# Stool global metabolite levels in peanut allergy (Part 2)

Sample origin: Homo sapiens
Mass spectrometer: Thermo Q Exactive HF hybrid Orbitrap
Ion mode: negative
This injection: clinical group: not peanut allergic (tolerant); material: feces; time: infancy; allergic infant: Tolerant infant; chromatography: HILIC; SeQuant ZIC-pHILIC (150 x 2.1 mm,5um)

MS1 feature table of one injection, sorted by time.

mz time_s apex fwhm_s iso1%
209.066 6 1.0e5 5 -
207.050 6 9.1e4 5 -
91.998 6 5.3e4 7 -
176.035 7 2.4e5 7 -
145.050 7 2.4e5 11 -
279.233 7 2.3e5 7 10
128.035 7 2.3e5 5 -
128.071 7 1.9e5 7 -
80.964 7 1.8e5 4 -
150.055 7 1.7e5 7 -
165.040 7 1.7e5 9 -
179.056 7 1.7e5 5 -
71.013 7 1.7e5 12 -
233.104 7 1.6e5 7 -
199.170 7 1.6e5 13 8
94.029 7 1.5e5 5 -
122.024 7 1.4e5 9 -
299.259 7 1.3e5 5 21
151.039 7 1.2e5 9 -
297.243 7 1.2e5 7 -
135.066 7 1.2e5 6 -
144.066 7 1.1e5 5 -
108.045 7 1.1e5 5 -
86.024 7 1.1e5 13 -
158.082 7 1.1e5 5 12
110.024 7 1.1e5 5 -
100.039 7 1.1e5 5 -
127.039 7 1.1e5 5 -
227.201 7 1.0e5 9 -
171.102 7 1.0e5 11 -
112.040 7 9.9e4 9 -
142.050 7 9.4e4 7 -
136.040 7 9.2e4 9 -
113.007 7 9.1e4 7 -
138.055 7 9.0e4 5 -
184.061 7 8.7e4 4 -
154.050 7 8.7e4 5 -
149.060 7 8.6e4 9 -
193.071 7 8.5e4 7 -
137.104 7 8.2e4 5 -
144.045 7 8.0e4 7 -
210.088 7 7.8e4 5 -
241.217 7 7.8e4 7 6
160.061 7 7.6e4 7 -
141.066 7 7.3e4 8 -
83.013 7 6.8e4 9 -
126.055 7 6.8e4 12 -
159.065 7 6.8e4 10 -
95.024 7 6.8e4 5 -
183.113 7 6.6e4 8 -
150.001 7 6.4e4 9 -
122.032 7 6.2e4 4 -
116.934 7 6.2e4 5 -
98.966 7 5.9e4 12 -
171.113 7 5.7e4 5 -
137.035 7 5.7e4 11 -
93.017 7 5.7e4 6 -
207.087 7 5.6e4 5 -
165.077 7 5.4e4 7 -
166.050 7 5.3e4 5 -
109.029 7 5.2e4 5 -
140.071 7 5.2e4 4 -
327.254 7 5.2e4 5 -
142.087 7 5.0e4 9 -
143.034 7 4.9e4 11 -
97.028 7 4.7e4 11 -
133.086 7 4.4e4 9 -
123.056 7 4.4e4 12 -
140.034 7 4.4e4 9 -
98.965 7 4.3e4 7 -
169.086 7 4.3e4 9 -
253.217 7 4.3e4 6 -
118.050 7 4.3e4 5 -
96.008 7 4.3e4 9 -
162.055 7 4.2e4 5 -
179.082 7 4.2e4 7 -
199.097 7 4.1e4 7 -
136.076 7 4.1e4 7 -
134.046 7 4.0e4 9 -
139.039 7 3.8e4 7 -
99.044 7 3.8e4 9 -
269.212 7 3.7e4 5 -
119.016 7 3.6e4 5 -
164.034 7 3.5e4 5 -
152.035 7 3.5e4 9 -
171.138 9 1.9e5 21 11
164.071 9 1.8e5 9 -
146.024 9 1.6e5 8 -
85.028 9 1.4e5 11 -
74.024 9 1.1e5 10 -
233.154 9 9.6e4 20 -
129.091 9 9.5e4 9 -
215.009 9 7.8e4 12 -
113.035 9 5.7e4 9 -
148.043 9 4.9e4 9 -
85.999 9 4.6e4 8 -
139.051 9 4.4e4 7 -
159.066 9 3.6e4 16 -
199.076 10 5.4e4 17 -
169.098 10 4.4e4 16 -
156.066 10 4.0e4 10 -
121.040 10 3.6e4 17 -
93.000 12 1.6e5 16 -
92.033 12 1.1e5 12 -
103.039 12 9.2e4 8 -
129.091 12 6.8e4 12 -
110.024 12 4.0e4 14 -
133.086 12 3.5e4 12 -
92.021 14 7.5e4 29 -
128.071 14 7.3e4 11 -
234.169 14 4.5e4 30 -
116.928 15 5.8e4 13 -
144.066 15 4.3e4 11 -
89.038 17 6.8e4 7 -
112.051 17 5.6e4 18 -
114.935 18 4.2e4 8 -
91.005 18 3.8e4 12 -
129.055 19 1.4e5 18 -
109.040 21 6.4e4 14 -
129.091 22 7.0e4 13 -
124.040 23 4.8e4 12 -
100.039 23 3.5e4 16 -
131.071 23 3.5e4 10 -
128.035 23 3.5e4 8 -
114.935 27 3.5e4 10 -
101.023 31 6.3e4 16 -
102.055 32 8.1e4 29 -
87.008 33 7.2e4 57 -
128.071 33 4.2e4 35 -
114.935 33 4.0e4 23 -
89.038 35 4.6e4 9 -
109.040 39 6.7e4 14 -
107.035 39 5.0e4 5 -
89.039 41 4.4e4 8 -
89.038 45 3.4e4 5 -
91.039 48 9.6e4 17 -
90.970 49 4.6e4 44 -
89.008 49 3.7e4 9 -
101.023 53 5.7e4 28 -
125.035 54 4.3e4 25 -
115.039 56 5.5e4 59 -
89.039 58 4.0e4 17 -
114.935 58 3.6e4 12 -
107.035 61 4.7e4 43 -
92.024 61 4.3e4 50 -
95.979 61 3.5e4 29 -
91.039 62 8.5e4 7 -
89.039 64 3.5e4 7 -
129.091 65 4.0e4 73 -
109.040 69 7.7e4 60 -
91.039 69 7.4e4 8 -
102.055 72 4.3e4 27 -
114.935 72 4.2e4 19 -
89.038 72 3.7e4 26 -
93.018 73 3.8e4 34 -
89.008 76 3.6e4 8 -
86.024 76 3.4e4 127 -
114.935 86 4.1e4 7 -
105.935 92 3.5e4 88 -
334.896 99 8.1e4 149 -
75.008 99 4.3e4 131 -
132.056 99 3.4e4 33 -
90.970 100 6.7e4 127 -
102.055 100 4.8e4 30 -
107.035 100 3.6e4 13 -
93.018 104 4.2e4 23 -
114.935 106 4.1e4 20 -
162.959 113 1.6e5 150 -
169.098 113 5.0e4 112 -
93.018 113 4.2e4 8 -
91.039 115 8.1e4 56 -
115.039 115 4.2e4 40 -
102.055 115 3.5e4 16 -
93.018 119 3.6e4 13 -
90.027 121 4.5e4 65 -
93.000 123 5.0e4 139 -
105.935 125 3.8e4 40 -
272.922 127 5.8e4 143 -
95.979 127 4.4e4 97 -
172.957 128 4.5e4 121 -
400.868 132 7.8e4 147 -
101.023 132 4.5e4 70 -
169.098 135 5.1e4 41 -
294.903 136 1.4e5 142 -
184.967 136 1.3e5 120 -
114.055 136 3.8e4 13 -
93.018 137 4.0e4 15 -
103.998 139 6.3e4 75 -
115.039 143 3.6e4 7 -
83.024 145 9.6e4 19 -
109.040 145 8.0e4 25 -
114.055 148 3.8e4 29 -
74.990 149 7.0e4 135 -
92.021 152 7.9e4 149 -
80.011 160 6.9e4 141 -
561.488 160 6.4e4 19 -
714.508 160 5.3e4 10 54
280.626 162 7.0e4 18 -
122.967 162 6.6e4 6 -
559.473 162 6.2e4 12 36
481.426 162 5.7e4 9 -
92.024 162 5.2e4 120 -
237.124 162 5.1e4 13 -
279.117 162 5.1e4 12 -
577.484 162 4.1e4 12 56
383.352 162 4.0e4 11 -
605.354 163 8.4e4 12 -
109.040 163 7.9e4 24 -
107.035 163 7.2e4 8 -
479.410 163 7.1e4 13 21
337.311 163 6.4e4 15 -
579.500 163 6.3e4 12 -
123.901 163 5.7e4 15 -
307.632 163 5.3e4 10 -
239.059 163 4.6e4 17 -
123.055 163 4.3e4 8 -
300.140 164 2.2e5 13 37
421.226 164 1.6e5 15 -
394.333 164 7.6e4 18 -
387.184 164 7.2e4 10 -
365.039 164 7.0e4 13 -
283.177 164 6.9e4 10 -
107.036 164 6.3e4 8 -
295.264 164 6.1e4 12 -
415.359 164 6.0e4 12 -
389.200 164 5.6e4 17 -
132.056 164 5.5e4 9 -
407.296 164 4.8e4 8 -
562.492 164 4.8e4 9 -
311.069 164 4.3e4 13 -
428.316 164 4.2e4 8 -
117.019 164 3.5e4 20 -
309.127 167 2.0e5 17 42
369.301 167 1.6e5 13 -
301.627 167 1.3e5 19 -
101.060 167 1.2e5 11 -
373.168 167 1.1e5 10 -
308.119 167 1.0e5 12 -
295.129 167 8.0e4 5 -
378.301 167 7.9e4 10 -
265.148 167 6.5e4 11 -
300.121 167 5.3e4 10 -
302.137 167 5.3e4 13 -
307.129 168 1.7e5 15 -
392.317 168 1.7e5 17 33
289.130 168 1.5e5 14 -
307.264 168 1.5e5 13 -
495.278 168 1.3e5 16 -
309.145 168 1.3e5 12 31
321.174 168 1.2e5 10 -
426.301 168 1.1e5 12 -
306.683 168 9.8e4 22 -
367.285 168 9.5e4 11 -
429.373 168 8.8e4 13 -
111.019 168 8.4e4 24 -
248.143 168 7.5e4 12 -
302.119 168 7.3e4 14 -
287.114 170 2.2e5 12 36
411.185 170 2.1e5 5 -
355.285 170 2.0e5 18 -
269.249 170 1.6e5 11 -
87.044 170 1.5e5 9 -
343.227 170 1.5e5 9 -
509.258 170 1.4e5 19 -
241.619 170 1.3e5 12 -
278.129 170 1.2e5 7 -
280.344 170 1.2e5 7 -
280.133 170 1.2e5 7 -
395.189 170 1.0e5 14 -
301.129 170 1.0e5 12 -
283.137 170 9.8e4 12 -
282.371 170 9.4e4 7 -
325.140 170 9.3e4 12 -
323.169 170 8.5e4 15 -
317.644 170 4.6e4 12 -
184.489 170 3.9e4 9 -
309.101 170 3.8e4 9 -
295.111 172 2.2e5 14 -
325.238 172 1.8e5 17 -
247.637 172 1.6e5 17 -
317.212 172 1.5e5 7 -
267.233 172 1.5e5 16 -
121.029 172 1.5e5 7 -
346.239 172 1.4e5 10 -
328.249 172 1.2e5 16 -
246.128 172 1.2e5 19 -
313.175 172 1.1e5 13 -
114.935 172 1.1e5 9 -
183.010 172 7.2e4 15 -
307.691 172 5.4e4 10 -
283.110 172 5.0e4 14 -
121.792 172 4.5e4 14 -
310.135 172 4.5e4 24 -
77.773 172 4.2e4 23 -
107.884 172 4.0e4 9 -
261.133 174 2.2e5 13 -
397.204 174 2.2e5 12 -
239.201 174 2.0e5 9 -
249.186 174 2.0e5 16 -
220.178 174 1.8e5 71 -
315.127 174 1.8e5 19 53
353.269 174 1.7e5 9 -
295.613 174 1.7e5 9 -
276.156 174 1.7e5 7 -
327.254 174 1.6e5 19 -
298.275 174 1.5e5 10 -
499.310 174 1.4e5 14 -
295.137 174 1.3e5 12 -
321.241 174 1.2e5 11 -
511.273 174 1.2e5 21 -
91.039 174 1.1e5 7 -
309.153 174 1.1e5 12 -
361.238 174 1.1e5 12 -
374.245 174 5.6e4 17 -
121.794 174 5.5e4 19 -
324.190 174 5.4e4 16 -
77.761 174 5.3e4 22 -
553.320 174 4.0e4 30 -
298.238 175 2.2e5 14 -
359.223 175 2.2e5 13 -
291.197 175 2.1e5 11 -
269.212 175 2.1e5 12 -
299.202 175 2.0e5 15 -
279.614 175 2.0e5 9 -
337.239 175 1.9e5 7 -
251.201 175 1.7e5 11 -
277.181 175 1.4e5 12 -
268.141 175 1.3e5 12 -
305.675 175 1.3e5 12 -
324.132 175 1.3e5 14 -
267.196 175 1.3e5 14 -
357.207 175 1.2e5 14 -
159.078 175 5.6e4 12 -
265.217 175 5.3e4 9 -
525.254 175 5.2e4 13 -
367.249 175 5.1e4 18 -
96.231 175 5.0e4 14 -
77.818 175 4.7e4 14 -
301.238 175 4.7e4 19 -
79.955 175 4.3e4 19 -
129.091 175 3.5e4 38 -
333.207 177 2.2e5 16 -
338.270 177 2.1e5 15 -
277.145 177 1.6e5 14 -
323.124 177 1.3e5 14 -
292.667 177 1.1e5 12 -
319.690 177 7.0e4 19 -
91.039 177 6.1e4 24 -
575.431 177 4.8e4 14 -
355.212 177 4.6e4 14 -
77.795 177 4.5e4 24 -
415.281 177 4.3e4 12 -
243.196 179 2.1e5 13 -
239.085 179 2.0e5 12 -
245.176 179 1.7e5 12 -
213.186 179 1.7e5 17 -
265.108 179 1.4e5 12 -
197.154 179 1.3e5 9 -
243.160 179 1.2e5 10 -
284.223 179 1.1e5 14 -
235.170 179 1.1e5 18 -
199.068 179 9.8e4 10 -
107.887 179 6.2e4 15 -
330.211 179 5.8e4 16 -
77.948 179 5.6e4 18 -
549.290 179 5.5e4 12 -
195.138 179 5.1e4 9 -
309.171 179 3.7e4 15 -
224.096 181 2.1e5 16 -
369.264 181 1.8e5 17 -
254.623 181 1.7e5 11 -
455.247 181 1.6e5 13 -
375.217 181 1.5e5 16 -
529.284 181 1.4e5 16 -
385.168 181 1.4e5 19 -
284.154 181 1.4e5 24 -
239.075 181 1.3e5 9 -
319.192 181 1.0e5 12 -
265.181 181 1.0e5 14 -
270.208 181 1.0e5 14 -
317.124 181 9.9e4 14 -
414.123 181 9.2e4 10 -
297.170 181 9.2e4 12 -
515.232 181 5.6e4 16 -
373.202 181 5.1e4 19 -
292.151 181 4.4e4 11 -
77.951 181 3.9e4 25 -
297.127 182 2.4e5 18 -
353.233 182 2.1e5 16 -
377.233 182 2.0e5 15 -
256.141 182 1.8e5 18 40
287.223 182 1.8e5 18 -
228.118 182 1.8e5 7 -
427.180 182 1.7e5 13 -
281.131 182 1.6e5 22 38
237.150 182 1.3e5 13 -
451.216 182 1.3e5 10 -
305.175 182 1.3e5 15 -
285.144 182 1.1e5 10 -
291.659 182 1.1e5 8 -
